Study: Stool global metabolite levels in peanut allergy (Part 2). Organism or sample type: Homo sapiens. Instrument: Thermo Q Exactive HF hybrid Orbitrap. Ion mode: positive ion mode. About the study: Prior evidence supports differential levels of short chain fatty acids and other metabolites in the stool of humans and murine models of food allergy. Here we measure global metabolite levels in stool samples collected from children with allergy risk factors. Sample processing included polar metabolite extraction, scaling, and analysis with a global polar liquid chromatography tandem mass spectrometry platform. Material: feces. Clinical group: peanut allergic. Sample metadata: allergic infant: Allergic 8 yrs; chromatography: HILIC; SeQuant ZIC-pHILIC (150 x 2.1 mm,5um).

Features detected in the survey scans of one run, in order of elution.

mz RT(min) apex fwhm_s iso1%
237.186 0.15 2.9e5 4 -
224.186 0.15 2.8e5 6 7
354.283 0.15 2.8e5 10 18
354.286 0.15 2.5e5 9 21
235.244 0.15 1.7e5 8 -
131.118 0.18 2.9e5 8 -
207.160 0.18 1.8e5 8 -
168.123 0.18 1.7e5 9 -
151.097 0.18 1.4e5 10 -
144.102 0.18 1.1e5 10 -
86.061 0.18 1.1e5 24 -
171.149 0.21 6.7e5 85 5
128.071 0.21 2.4e5 37 7
123.056 0.24 2.2e5 11 -
139.018 0.84 1.4e5 40 -
89.108 0.97 2.7e5 58 -
338.340 1.19 1.5e5 52 -
338.342 1.62 1.3e5 23 -
146.981 1.66 6.0e5 140 -
168.946 1.86 6.5e5 131 -
152.128 1.95 4.2e5 122 -
163.133 1.95 3.8e5 147 -
180.160 1.95 1.5e5 159 -
139.018 2.25 1.8e5 102 -
89.108 2.38 2.9e5 86 -
81.054 2.40 2.6e5 135 -
234.078 2.54 3.4e5 54 4
171.113 2.58 6.9e5 146 -
369.350 2.63 1.2e5 8 24
576.499 2.65 1.8e5 12 33
574.485 2.65 1.1e5 11 37
369.353 2.68 1.3e5 9 22
155.071 2.74 5.3e5 24 5
213.112 2.74 1.2e5 36 -
490.426 2.77 7.2e5 14 22
101.060 2.77 5.0e5 15 -
570.544 2.77 1.4e5 9 -
141.055 2.77 1.2e5 14 -
366.373 2.80 2.5e5 15 27
634.544 2.80 1.1e5 17 45
354.338 2.83 2.9e5 14 26
634.539 2.83 1.1e5 17 46
312.326 2.86 5.8e5 14 17
385.346 2.86 4.1e5 14 27
366.375 2.86 2.8e5 8 24
319.303 2.86 2.5e5 14 -
310.310 2.86 2.1e5 14 -
556.530 2.86 1.9e5 19 38
570.547 2.86 1.8e5 22 36
129.055 2.86 1.7e5 8 -
111.045 2.86 1.4e5 23 -
452.324 2.86 1.4e5 20 -
452.321 2.86 1.4e5 19 -
352.322 2.86 1.3e5 14 -
364.359 2.86 1.2e5 14 -
165.091 2.86 1.2e5 28 -
282.279 2.86 1.1e5 7 -
271.227 2.88 7.5e5 12 15
327.308 2.88 4.6e5 14 -
301.293 2.88 3.3e5 5 -
413.379 2.88 2.8e5 9 21
354.336 2.88 2.6e5 14 28
287.237 2.88 2.3e5 18 -
329.323 2.88 2.3e5 14 -
339.344 2.88 2.0e5 19 -
129.055 2.88 1.7e5 19 -
545.311 2.88 1.5e5 14 48
354.286 2.88 1.3e5 59 -
549.341 2.88 1.2e5 18 -
341.287 2.88 1.1e5 12 -
308.294 2.88 1.1e5 14 -
308.296 2.88 1.1e5 18 -
393.287 2.91 6.3e5 20 21
291.269 2.91 5.5e5 16 14
413.376 2.91 2.2e5 16 27
293.211 2.91 2.1e5 27 -
149.133 2.91 2.0e5 14 -
647.307 2.91 1.5e5 16 45
312.252 2.91 1.4e5 18 -
534.349 2.91 1.2e5 16 -
284.266 2.91 1.1e5 18 -
340.285 2.94 6.0e5 16 17
534.270 2.94 5.5e5 16 32
518.245 2.94 4.7e5 16 20
328.249 2.94 3.0e5 16 -
276.218 2.94 2.8e5 14 -
280.234 2.94 1.9e5 16 -
290.270 2.94 1.8e5 12 -
545.316 2.94 1.7e5 11 43
367.283 2.94 1.7e5 14 -
367.286 2.94 1.7e5 16 -
585.269 2.94 1.6e5 16 37
394.288 2.94 1.5e5 20 -
329.004 2.94 1.3e5 16 -
267.123 2.94 1.3e5 7 -
163.148 2.94 1.3e5 18 -
327.007 2.94 1.2e5 14 -
272.201 2.97 5.7e5 14 19
322.275 2.97 4.7e5 16 27
305.212 2.97 3.7e5 23 19
354.265 2.97 2.9e5 20 -
244.191 2.97 2.3e5 13 -
547.331 2.97 2.3e5 14 30
249.185 2.97 2.3e5 16 23
109.102 2.97 2.3e5 34 -
307.263 2.97 1.9e5 16 -
95.086 2.97 1.9e5 23 -
307.217 2.97 1.9e5 14 -
312.255 2.97 1.8e5 16 -
105.070 2.97 1.7e5 20 -
333.205 2.97 1.7e5 16 -
269.212 2.97 1.7e5 15 -
323.258 2.97 1.7e5 16 -
286.237 2.97 1.6e5 18 -
549.348 2.97 1.5e5 9 -
342.300 2.97 1.4e5 20 -
336.255 2.97 1.4e5 13 -
322.246 2.97 1.4e5 12 -
534.345 2.97 1.3e5 21 -
177.055 2.97 1.3e5 16 -
189.164 2.97 1.1e5 25 -
406.319 2.97 1.1e5 16 -
149.024 2.97 1.1e5 14 -
496.365 2.97 1.1e5 21 -
331.218 3.00 5.2e5 13 20
281.248 3.00 5.2e5 20 -
236.113 3.00 4.8e5 10 -
443.245 3.00 4.2e5 26 33
277.216 3.00 3.7e5 21 21
457.221 3.00 3.7e5 16 28
354.263 3.00 3.1e5 21 -
223.170 3.00 2.8e5 48 -
223.097 3.00 2.8e5 11 -
207.138 3.00 2.7e5 18 -
388.183 3.00 2.6e5 14 -
339.252 3.00 2.2e5 27 24
289.254 3.00 2.0e5 16 -
205.196 3.00 2.0e5 16 -
421.308 3.00 1.9e5 18 -
210.136 3.00 1.9e5 11 -
286.238 3.00 1.8e5 16 -
246.099 3.00 1.8e5 13 -
251.200 3.00 1.6e5 25 -
251.164 3.00 1.5e5 11 -
267.124 3.00 1.5e5 8 -
91.055 3.00 1.4e5 31 -
121.102 3.00 1.4e5 16 -
258.208 3.00 1.3e5 18 -
295.191 3.00 1.3e5 15 -
255.232 3.00 1.2e5 21 -
317.213 3.00 1.2e5 25 -
335.297 3.00 1.1e5 15 -
271.243 3.00 1.1e5 22 -
443.241 3.04 4.6e5 25 31
457.224 3.04 4.5e5 16 23
406.294 3.04 4.1e5 20 29
316.213 3.04 3.1e5 15 -
474.247 3.04 2.7e5 15 23
311.221 3.04 2.4e5 51 -
421.305 3.04 2.4e5 16 -
243.183 3.04 2.2e5 15 -
333.207 3.04 1.9e5 9 -
289.252 3.04 1.9e5 16 -
233.173 3.04 1.8e5 16 -
423.323 3.04 1.2e5 13 -
209.154 3.04 1.2e5 27 -
335.220 3.04 1.1e5 31 -
280.191 3.04 1.1e5 11 -
256.170 3.06 3.3e5 13 -
474.252 3.06 2.5e5 18 26
358.297 3.06 2.4e5 15 -
339.254 3.06 2.2e5 27 -
194.141 3.06 1.9e5 9 -
221.154 3.06 1.8e5 48 -
307.265 3.06 1.5e5 15 -
444.244 3.06 1.4e5 22 -
473.215 3.06 1.4e5 16 -
258.206 3.06 1.3e5 16 -
473.221 3.06 1.3e5 16 -
337.200 3.06 1.2e5 16 -
206.067 3.10 7.2e5 11 -
116.053 3.10 6.5e5 15 -
406.296 3.10 5.1e5 15 23
319.191 3.10 4.5e5 17 -
256.169 3.10 3.3e5 16 -
264.160 3.10 2.7e5 15 -
337.237 3.13 6.9e5 29 -
295.228 3.13 3.8e5 18 -
322.275 3.13 2.1e5 9 -
358.294 3.13 2.0e5 22 -
218.067 3.13 1.7e5 13 -
407.297 3.13 1.3e5 20 -
405.116 3.13 1.2e5 16 -
173.118 3.13 1.1e5 16 -
163.112 3.15 3.4e5 14 -
202.123 3.15 3.0e5 14 -
258.150 3.15 1.7e5 9 -
251.128 3.15 1.6e5 16 -
370.203 3.15 1.4e5 14 -
425.234 3.15 1.1e5 17 -
243.128 3.18 3.2e5 14 -
250.144 3.18 3.0e5 14 -
295.143 3.18 1.8e5 14 -
88.022 3.18 1.7e5 18 -
258.148 3.18 1.5e5 20 -
221.154 3.18 1.3e5 13 -
523.362 3.18 1.3e5 20 -
207.160 3.18 1.1e5 16 -
356.280 3.21 6.8e5 28 -
178.036 3.21 5.3e5 11 -
246.170 3.21 5.0e5 11 -
338.268 3.21 3.1e5 14 -
371.317 3.21 3.0e5 9 -
295.145 3.21 2.8e5 12 -
355.249 3.21 2.7e5 18 -
241.180 3.21 2.4e5 44 -
220.046 3.21 1.8e5 9 -
370.206 3.21 1.7e5 12 -
368.188 3.21 1.6e5 11 -
243.207 3.21 1.5e5 11 -
413.269 3.21 1.5e5 16 -
369.227 3.21 1.3e5 18 -
464.340 3.21 1.2e5 11 -
583.258 3.21 1.1e5 13 -
375.108 3.25 7.0e5 16 18
374.291 3.25 5.5e5 17 -
229.143 3.25 4.8e5 11 -
798.588 3.25 4.5e5 9 61
355.263 3.25 4.3e5 15 29
461.252 3.25 3.6e5 16 35
289.212 3.25 3.1e5 11 -
187.144 3.25 2.6e5 11 -
302.137 3.25 2.0e5 11 -
372.276 3.25 1.4e5 43 -
301.154 3.25 1.4e5 15 -
413.264 3.25 1.4e5 12 -
368.191 3.25 1.3e5 13 -
507.366 3.25 1.3e5 22 -
143.107 3.25 1.2e5 31 -
344.254 3.25 1.1e5 13 -
278.175 3.27 7.2e5 15 20
256.191 3.27 5.6e5 13 15
466.355 3.27 4.9e5 18 31
466.351 3.27 4.4e5 16 35
349.276 3.27 3.2e5 13 -
390.163 3.27 3.2e5 15 -
195.138 3.27 2.9e5 22 -
289.214 3.27 2.3e5 11 -
372.273 3.27 1.8e5 14 -
494.296 3.27 1.7e5 11 -
155.071 3.27 1.6e5 46 -
203.180 3.27 1.5e5 18 -
370.260 3.27 1.5e5 43 -
497.349 3.27 1.4e5 22 -
302.140 3.27 1.4e5 13 -
192.102 3.27 1.3e5 13 -
372.258 3.27 1.2e5 5 -
309.257 3.27 1.2e5 9 -
564.362 3.27 1.1e5 15 -
783.576 3.30 6.3e5 11 54
484.362 3.30 5.1e5 11 -
229.191 3.30 4.4e5 11 -
590.304 3.30 4.1e5 20 -
485.266 3.30 3.6e5 15 22
395.198 3.30 2.7e5 16 -
338.270 3.30 2.5e5 10 -
333.264 3.30 2.4e5 17 -
416.245 3.30 2.1e5 15 -
215.096 3.30 2.0e5 11 -
273.180 3.30 1.9e5 13 -
419.194 3.30 1.9e5 11 -
416.248 3.30 1.8e5 15 -
479.338 3.30 1.7e5 19 -
494.292 3.30 1.5e5 13 -
495.332 3.30 1.4e5 34 -
329.102 3.30 1.4e5 11 -
344.256 3.30 1.4e5 13 -
451.340 3.30 1.4e5 13 -
257.129 3.30 1.3e5 13 -
494.348 3.30 1.3e5 24 -
289.154 3.30 1.2e5 18 -
220.144 3.30 1.2e5 11 -
361.212 3.30 1.2e5 10 -
425.289 3.30 1.2e5 30 -
858.644 3.30 1.1e5 13 -
175.090 3.34 5.9e5 11 -
485.270 3.34 3.2e5 15 25
399.228 3.34 3.0e5 11 -
422.288 3.34 2.2e5 13 -
520.336 3.34 1.9e5 15 -
807.573 3.34 1.6e5 10 -
324.084 3.34 1.4e5 8 -
273.182 3.34 1.3e5 25 -
414.285 3.34 1.1e5 25 -
247.168 3.34 1.1e5 24 -
451.305 3.34 1.1e5 26 -
422.309 3.37 6.2e5 15 33
335.159 3.37 5.4e5 17 10
275.196 3.37 5.3e5 8 -
432.282 3.37 5.1e5 13 -
279.170 3.37 3.8e5 13 -
376.291 3.37 3.6e5 15 -
333.182 3.37 3.0e5 13 -
488.266 3.37 2.9e5 13 -
476.303 3.37 2.8e5 13 -
860.658 3.37 2.5e5 12 58
767.581 3.37 2.4e5 12 60
789.502 3.37 2.3e5 10 71
383.205 3.37 2.3e5 13 -
482.345 3.37 2.0e5 17 -
398.303 3.37 1.9e5 15 -
300.336 3.37 1.9e5 25 -
250.112 3.37 1.7e5 15 -
422.291 3.37 1.7e5 15 -
486.343 3.37 1.6e5 21 -
257.175 3.37 1.4e5 23 -
390.301 3.37 1.4e5 12 -
319.202 3.37 1.4e5 8 -
282.073 3.37 1.3e5 13 -
147.117 3.37 1.2e5 17 -
269.174 3.37 1.1e5 15 -
339.268 3.40 4.7e5 13 29
432.278 3.40 4.6e5 13 -
335.161 3.40 3.8e5 21 15
217.155 3.40 2.5e5 15 -
374.305 3.40 2.1e5 13 -
223.144 3.40 2.1e5 13 -
615.313 3.40 1.9e5 13 -
400.231 3.40 1.9e5 11 -
483.253 3.40 1.8e5 12 -
880.561 3.40 1.7e5 10 -
263.128 3.40 1.7e5 13 -
146.118 3.40 1.7e5 12 -
450.323 3.40 1.6e5 19 -
514.373 3.40 1.4e5 37 -
435.167 3.40 1.4e5 10 -
303.134 3.40 1.3e5 12 -
344.217 3.40 1.2e5 12 -
846.646 3.40 1.2e5 8 -
360.239 3.40 1.1e5 12 -
292.118 3.40 1.1e5 19 -
297.170 3.40 1.1e5 29 -
393.151 3.43 3.5e5 12 -
347.197 3.43 2.9e5 8 -
593.591 3.43 2.3e5 8 -
314.217 3.43 2.1e5 8 -
140.107 3.43 2.1e5 10 -
454.351 3.43 2.0e5 15 -
388.271 3.43 2.0e5 23 -
637.475 3.43 2.0e5 8 -
398.307 3.43 1.9e5 10 -
482.351 3.43 1.9e5 24 -
243.171 3.43 1.9e5 12 -
250.113 3.43 1.9e5 12 -
333.145 3.43 1.6e5 15 -
500.357 3.43 1.4e5 12 -
301.118 3.43 1.4e5 21 -
243.211 3.43 1.2e5 6 -
236.184 3.47 5.7e5 54 -
159.113 3.47 5.6e5 14 -
484.365 3.47 3.8e5 21 46
470.383 3.47 3.8e5 12 35
343.165 3.47 3.8e5 12 -
265.155 3.47 2.9e5 14 -
417.202 3.47 2.8e5 8 -
312.144 3.47 2.6e5 17 -
591.057 3.47 2.3e5 10 -
591.576 3.47 2.0e5 11 -
593.071 3.47 1.9e5 10 -
333.144 3.47 1.5e5 12 -
453.355 3.47 1.5e5 13 -
386.252 3.47 1.5e5 17 -
866.549 3.47 1.2e5 8 -
107.086 3.47 1.2e5 45 -
423.273 3.47 1.2e5 28 -
253.143 3.47 1.2e5 24 -
279.159 3.47 1.1e5 24 -
280.154 3.47 1.1e5 15 -
353.247 3.50 7.3e5 10 -
389.267 3.50 6.5e5 12 32
393.318 3.50 6.2e5 13 8
816.598 3.50 5.9e5 8 -
799.573 3.50 5.6e5 8 42
220.100 3.50 4.3e5 15 -
346.260 3.50 4.0e5 21 -
156.139 3.50 3.1e5 17 -
456.366 3.50 3.1e5 20 -
456.370 3.50 2.8e5 18 -
203.139 3.50 2.7e5 10 -
283.175 3.50 2.3e5 6 -
268.166 3.50 2.2e5 8 -
355.247 3.50 2.2e5 34 -
390.287 3.50 2.0e5 10 -
316.223 3.50 1.3e5 15 -
450.298 3.50 1.2e5 15 -
301.156 3.50 1.2e5 21 -
356.218 3.50 1.1e5 13 -
407.278 3.53 6.7e5 12 29
801.586 3.53 6.3e5 10 57
389.270 3.53 6.1e5 10 34
